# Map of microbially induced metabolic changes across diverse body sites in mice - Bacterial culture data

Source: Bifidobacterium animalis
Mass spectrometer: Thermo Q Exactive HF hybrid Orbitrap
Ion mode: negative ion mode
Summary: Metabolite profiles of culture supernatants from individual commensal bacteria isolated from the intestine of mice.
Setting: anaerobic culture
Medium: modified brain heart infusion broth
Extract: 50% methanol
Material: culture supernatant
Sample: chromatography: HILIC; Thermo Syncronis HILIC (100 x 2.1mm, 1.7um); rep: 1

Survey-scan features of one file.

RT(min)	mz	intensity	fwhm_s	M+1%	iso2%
6.72	552.549	1.1e4	7	-	-
6.73	217.029	6.2e4	8	-	-
6.73	321.078	2.9e4	13	-	-
6.73	390.707	2.6e4	10	-	-
6.73	220.797	2.2e4	7	-	-
6.73	92.920	1.7e4	7	-	-
6.73	174.860	1.6e4	4	-	-
6.73	385.171	1.1e4	5	-	-
6.74	222.029	8.6e4	5	12	32
6.74	221.902	3.6e4	11	-	-
6.74	580.556	3.2e4	8	-	-
6.74	429.197	2.9e4	4	-	-
6.74	324.911	2.6e4	3	-	-
6.74	299.971	2.6e4	6	-	-
6.74	230.809	2.2e4	9	-	-
6.74	514.610	2.0e4	9	-	-
6.74	521.184	2.0e4	4	-	-
6.74	497.943	1.7e4	10	-	-
6.74	92.935	1.6e4	7	-	-
6.74	279.987	1.5e4	4	-	-
6.74	147.044	1.5e4	6	-	-
6.74	94.931	1.4e4	7	-	-
6.74	162.852	1.4e4	5	-	-
6.74	160.855	1.3e4	7	-	-
6.74	422.655	1.3e4	6	-	-
6.74	450.706	1.2e4	8	-	-
6.74	68.014	1.2e4	20	-	-
6.74	94.932	1.1e4	6	-	-
6.74	102.019	1.1e4	3	-	-
6.74	356.755	1.0e4	8	-	-
6.74	569.878	1.0e4	9	-	-
6.75	352.760	5.0e4	13	-	-
6.75	289.943	4.7e4	6	-	-
6.75	291.940	3.7e4	6	-	-
6.75	300.045	3.6e4	7	-	-
6.75	498.636	2.2e4	11	-	-
6.75	248.032	2.1e4	5	-	-
6.75	468.677	1.9e4	9	-	-
6.75	471.833	1.4e4	3	-	-
6.75	347.974	1.2e4	5	-	-
6.75	620.543	1.1e4	7	-	-
6.75	328.113	1.0e4	3	-	-
6.76	215.867	2.9e4	5	-	-
6.76	204.042	2.8e4	6	-	-
6.76	506.624	2.6e4	8	-	-
6.76	290.016	2.4e4	6	-	-
6.76	326.908	2.0e4	4	-	-
6.76	636.518	1.8e4	8	-	-
6.76	336.168	1.7e4	15	-	-
6.76	455.859	1.2e4	2	-	-
6.76	526.635	1.2e4	7	-	-
6.76	426.693	1.1e4	7	-	-
6.77	338.784	5.4e4	13	-	-
6.77	137.035	5.1e4	6	-	-
6.77	183.847	4.5e4	5	-	-
6.77	412.716	2.4e4	13	-	-
6.77	286.139	2.0e4	12	-	-
6.77	187.941	1.9e4	9	-	-
6.77	633.322	1.8e4	11	-	-
6.77	310.000	1.7e4	6	-	-
6.77	392.748	1.7e4	10	-	-
6.77	553.905	1.4e4	11	-	-
6.77	358.003	1.4e4	7	-	-
6.77	572.568	1.3e4	8	-	-
6.77	223.899	1.3e4	6	-	-
6.77	556.311	1.3e4	11	-	-
6.78	300.118	6.8e4	4	-	-
6.78	334.790	5.0e4	12	-	-
6.78	84.009	3.4e4	10	-	-
6.78	410.719	3.1e4	12	-	-
6.78	470.674	2.2e4	12	-	-
6.78	92.920	2.1e4	12	-	-
6.78	525.246	1.8e4	4	-	-
6.78	321.074	1.7e4	12	-	-
6.78	377.121	1.5e4	3	-	-
6.78	100.933	1.2e4	10	-	-
6.79	336.787	8.3e4	13	-	-
6.79	279.108	7.4e4	9	-	-
6.79	120.927	6.3e4	16	-	-
6.79	94.942	5.0e4	4	-	-
6.79	237.100	4.8e4	4	-	-
6.79	489.269	2.8e4	6	-	-
6.79	354.757	2.7e4	13	-	-
6.79	454.700	2.6e4	9	-	-
6.79	336.095	2.4e4	3	-	-
6.79	164.909	1.9e4	11	-	-
6.79	341.145	1.8e4	5	-	-
6.79	340.781	1.8e4	13	-	-
6.79	408.722	1.7e4	7	-	-
6.79	456.697	1.3e4	8	-	-
6.79	317.040	1.3e4	6	-	-
6.79	472.671	1.3e4	12	-	-
6.79	586.591	1.1e4	6	-	-
6.79	319.037	1.0e4	2	-	-
6.80	396.742	2.8e4	10	52	-
6.80	452.703	2.8e4	9	-	-
6.80	104.960	1.8e4	17	-	-
6.80	239.097	1.6e4	4	-	-
6.80	478.706	1.3e4	8	-	-
6.80	302.149	1.3e4	6	-	-
6.80	510.661	1.2e4	6	-	-
6.80	320.805	1.2e4	6	-	-
6.80	130.874	1.2e4	5	-	-
6.80	512.659	1.1e4	4	-	-
6.80	261.079	1.1e4	4	-	-
6.80	104.973	1.0e4	13	-	-
6.81	330.202	8.2e4	6	14	-
6.81	394.745	3.5e4	9	-	-
6.81	348.812	3.2e4	8	-	-
6.81	292.924	1.8e4	3	-	-
6.81	357.212	1.6e4	5	-	-
6.81	368.175	1.5e4	3	-	-
6.81	290.927	1.5e4	3	-	-
6.81	398.739	1.4e4	9	-	-
6.81	271.084	1.4e4	3	-	-
6.81	455.189	1.3e4	4	-	-
6.81	446.020	1.1e4	11	-	-
6.82	315.035	8.4e4	5	-	-
6.82	302.834	6.8e4	9	-	-
6.82	235.107	6.7e4	5	-	-
6.82	222.867	6.4e4	15	-	-
6.82	92.911	6.2e4	12	-	-
6.82	304.831	5.9e4	10	-	-
6.82	366.178	4.4e4	4	-	-
6.82	453.192	3.9e4	4	-	-
6.82	337.017	3.8e4	6	-	-
6.82	404.774	2.9e4	8	-	-
6.82	317.032	2.5e4	4	-	-
6.82	406.771	2.1e4	8	-	-
6.82	388.160	1.7e4	4	-	-
6.82	394.975	1.6e4	4	-	-
6.82	462.732	1.5e4	8	-	-
6.82	418.751	1.3e4	8	-	-
6.82	168.875	1.1e4	5	-	-
6.82	104.933	1.0e4	11	-	-
6.83	128.877	9.0e4	6	-	-
6.83	417.216	6.6e4	6	19	-
6.83	244.875	5.8e4	11	-	-
6.83	246.872	3.5e4	13	-	-
6.83	414.802	3.2e4	8	-	-
6.83	362.789	3.0e4	8	-	-
6.83	279.058	2.7e4	8	-	-
6.83	370.821	2.6e4	8	-	-
6.83	420.748	2.1e4	8	-	-
6.83	430.776	1.8e4	8	-	-
6.83	501.142	1.6e4	4	-	-
6.83	428.779	1.6e4	7	-	-
6.83	347.045	1.4e4	10	-	-
6.83	422.745	1.2e4	9	-	-
6.83	464.729	1.2e4	7	-	-
6.83	372.993	1.2e4	4	-	-
6.83	141.967	1.1e4	6	-	-
6.83	374.815	1.0e4	7	-	-
6.84	265.987	9.2e4	6	-	-
6.84	441.186	8.7e4	5	20	34
6.84	257.956	8.5e4	3	-	-
6.84	188.045	7.1e4	5	-	-
6.84	293.149	6.7e4	8	18	-
6.84	419.205	6.5e4	6	21	34
6.84	346.815	6.1e4	9	-	-
6.84	372.818	2.7e4	8	-	-
6.84	499.145	2.5e4	5	-	-
6.84	282.822	2.5e4	11	-	-
6.84	306.828	2.1e4	10	-	-
6.84	325.064	2.0e4	8	-	-
6.84	190.042	2.0e4	5	-	-
6.84	509.173	1.9e4	5	-	-
6.84	329.126	1.6e4	4	-	-
6.84	472.761	1.6e4	8	-	-
6.84	498.764	1.5e4	8	-	-
6.84	432.773	1.4e4	7	-	-
6.84	318.808	1.3e4	10	-	-
6.84	351.107	1.3e4	5	-	-
6.84	148.979	1.1e4	9	-	-
6.85	424.831	3.2e4	6	-	-
6.85	267.984	2.6e4	8	-	-
6.85	358.841	1.9e4	10	-	-
6.85	74.962	1.5e4	9	-	-
6.86	283.162	8.6e4	3	-	-
6.86	364.197	5.7e4	3	-	-
6.86	61.988	4.0e4	11	-	-
6.86	146.982	3.8e4	10	-	-
6.86	170.079	1.9e4	2	-	-
6.86	242.100	1.6e4	3	-	-
6.86	322.152	1.4e4	3	-	-
6.86	214.048	1.2e4	14	-	-
6.86	318.119	1.1e4	3	-	-
6.87	451.215	7.5e4	5	18	-
6.87	356.844	6.8e4	8	-	-
6.87	354.847	6.7e4	9	-	-
6.87	290.854	6.3e4	9	-	-
6.87	459.226	6.1e4	11	21	-
6.87	227.139	5.4e4	26	-	-
6.87	286.176	5.4e4	8	-	-
6.87	388.061	4.9e4	15	-	-
6.87	422.834	3.7e4	7	-	-
6.87	586.239	3.6e4	9	27	27
6.87	247.111	3.5e4	6	-	-
6.87	232.896	3.0e4	10	-	-
6.87	102.976	2.9e4	14	-	-
